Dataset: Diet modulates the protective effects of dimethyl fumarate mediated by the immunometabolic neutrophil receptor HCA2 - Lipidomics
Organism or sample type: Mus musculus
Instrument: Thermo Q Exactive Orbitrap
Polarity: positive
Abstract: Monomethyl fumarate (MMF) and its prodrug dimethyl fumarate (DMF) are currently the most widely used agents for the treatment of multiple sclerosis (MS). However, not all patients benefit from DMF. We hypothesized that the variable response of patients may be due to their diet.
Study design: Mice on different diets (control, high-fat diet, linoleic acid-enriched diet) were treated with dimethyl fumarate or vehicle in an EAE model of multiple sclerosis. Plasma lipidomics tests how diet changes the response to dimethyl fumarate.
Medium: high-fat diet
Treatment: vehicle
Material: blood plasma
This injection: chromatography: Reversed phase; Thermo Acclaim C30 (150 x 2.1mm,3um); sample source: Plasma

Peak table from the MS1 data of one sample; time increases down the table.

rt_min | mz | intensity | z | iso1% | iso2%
18.04 | 917.719 | 2.6e6 | 1 | 59 | -
18.04 | 895.735 | 2.3e6 | 1 | 65 | -
18.04 | 922.755 | 1.7e6 | - | - | -
18.04 | 880.714 | 1.7e6 | 1 | 56 | 33
18.04 | 891.704 | 9.0e5 | 1 | 61 | -
18.04 | 869.720 | 5.5e5 | 1 | 61 | -
18.04 | 886.750 | 3.8e5 | 1 | 61 | -
18.04 | 887.672 | 2.8e5 | 1 | 52 | -
18.04 | 862.707 | 2.3e5 | 1 | 56 | -
18.04 | 954.788 | 2.2e5 | - | - | -
18.04 | 933.694 | 1.9e5 | 1 | 65 | -
18.07 | 1443.267 | 2.0e6 | 1 | 100 | 49
18.07 | 599.503 | 1.9e6 | 1 | 46 | -
18.07 | 846.695 | 1.4e6 | 1 | 50 | 16
18.07 | 491.409 | 1.4e6 | 1 | 33 | -
18.07 | 771.649 | 9.9e5 | 1 | 50 | 15
18.07 | 657.579 | 5.5e5 | 1 | 40 | -
18.07 | 1564.272 | 4.9e5 | 1 | 99 | 49
18.07 | 838.692 | 3.6e5 | 1 | 52 | -
18.07 | 978.789 | 3.4e5 | 1 | 54 | -
18.07 | 843.647 | 3.1e5 | - | - | -
18.07 | 832.705 | 2.8e5 | 1 | 31 | -
18.07 | 737.575 | 2.1e5 | 1 | 49 | -
18.07 | 932.733 | 1.8e5 | 1 | 55 | -
18.11 | 809.605 | 1.7e6 | - | - | -
18.11 | 699.593 | 7.6e5 | 1 | 54 | -
18.11 | 721.577 | 6.4e5 | 1 | 53 | 17
18.11 | 843.732 | 6.0e5 | 1 | 63 | 17
18.14 | 711.569 | 1.5e6 | 1 | 55 | 16
18.17 | 872.710 | 1.6e6 | 1 | 57 | 18
18.17 | 960.765 | 2.1e5 | 1 | 59 | -
18.22 | 1068.350 | 1.2e6 | 1 | 100 | 95
18.24 | 856.715 | 9.6e5 | 1 | 58 | -
18.24 | 1014.788 | 3.2e5 | 1 | 60 | -
18.24 | 935.710 | 2.7e5 | 1 | 60 | -
18.24 | 956.804 | 2.6e5 | 1 | 60 | -
18.24 | 1036.769 | 2.0e5 | 1 | 77 | -
18.27 | 919.736 | 3.4e6 | 1 | 60 | -
18.27 | 914.781 | 2.8e6 | 1 | 64 | -
18.27 | 893.720 | 1.4e6 | 1 | 57 | -
18.27 | 888.765 | 1.2e6 | 1 | 58 | -
18.27 | 1202.336 | 4.6e5 | 1 | 114 | -
18.27 | 917.662 | 2.1e5 | 1 | 60 | -
18.30 | 919.681 | 2.2e5 | 1 | 54 | -
18.33 | 674.642 | 3.9e6 | 1 | 45 | 12
18.33 | 814.692 | 1.8e6 | - | - | -
18.33 | 819.647 | 1.3e6 | 1 | 66 | -
18.33 | 939.704 | 6.5e5 | 1 | 58 | -
18.33 | 634.649 | 6.1e5 | 1 | 43 | 11
18.33 | 644.631 | 2.1e5 | - | - | -
18.35 | 921.750 | 3.1e6 | - | - | -
18.35 | 652.660 | 3.0e6 | 1 | 46 | 12
18.35 | 846.731 | 9.0e5 | 1 | 57 | -
18.35 | 934.750 | 6.4e5 | 1 | 68 | -
18.35 | 622.649 | 4.9e5 | 1 | 50 | -
18.35 | 806.738 | 3.8e5 | 1 | 60 | -
18.35 | 824.748 | 2.2e5 | 1 | 50 | -
18.38 | 864.708 | 2.3e6 | 1 | 61 | 21
18.38 | 869.663 | 2.0e6 | 1 | 58 | -
18.38 | 1612.231 | 1.3e6 | 1 | 106 | 74
18.38 | 881.759 | 1.2e6 | 1 | 57 | -
18.38 | 855.743 | 7.1e5 | 1 | 47 | 17
18.38 | 840.683 | 7.1e5 | - | - | -
18.38 | 890.779 | 6.7e5 | 1 | 51 | -
18.38 | 777.618 | 4.9e5 | 1 | 50 | -
18.38 | 696.686 | 4.5e5 | 1 | 49 | -
18.38 | 1469.261 | 4.0e5 | 1 | 98 | 50
18.38 | 645.487 | 2.9e5 | 1 | 47 | -
18.38 | 603.440 | 2.8e5 | 1 | 42 | -
18.38 | 671.503 | 2.5e5 | 1 | 62 | -
18.38 | 817.692 | 2.5e5 | 1 | 59 | -
18.38 | 885.637 | 2.4e5 | 1 | 56 | 26
18.38 | 817.546 | 2.2e5 | - | - | -
18.38 | 937.723 | 2.1e5 | 1 | 66 | -
18.38 | 862.749 | 2.0e5 | 1 | 59 | -
18.38 | 739.565 | 1.9e5 | - | - | -
18.42 | 833.583 | 2.5e6 | 1 | 57 | 24
18.42 | 854.676 | 1.1e6 | 1 | 57 | -
18.42 | 841.686 | 6.2e5 | 1 | 25 | -
18.42 | 853.681 | 5.6e5 | - | - | -
18.42 | 713.549 | 4.3e5 | 1 | 61 | -
18.42 | 718.668 | 4.2e5 | 1 | 50 | -
18.42 | 776.677 | 2.4e5 | 1 | 59 | -
18.42 | 659.503 | 2.0e5 | 1 | 47 | -
18.42 | 763.602 | 1.9e5 | 1 | 53 | -
18.42 | 755.615 | 1.9e5 | 1 | 45 | -
18.46 | 986.781 | 3.8e5 | 1 | 77 | 22
18.46 | 941.806 | 2.8e5 | 1 | 78 | 37
18.46 | 781.632 | 2.3e5 | - | - | -
18.46 | 886.749 | 1.9e5 | - | - | -
18.49 | 686.642 | 1.7e6 | 1 | 48 | 12
18.49 | 646.650 | 8.3e5 | 1 | 51 | 11
18.49 | 990.788 | 7.3e5 | 1 | 65 | -
18.49 | 967.821 | 7.2e5 | 1 | 65 | 26
18.49 | 664.660 | 4.2e5 | 1 | 48 | -
18.49 | 1012.770 | 4.1e5 | 1 | 69 | -
18.49 | 1034.754 | 3.2e5 | 1 | 67 | -
18.49 | 991.736 | 2.3e5 | 1 | 74 | 35
18.53 | 908.735 | 1.1e6 | 1 | 63 | -
18.53 | 913.691 | 1.0e6 | 1 | 55 | 32
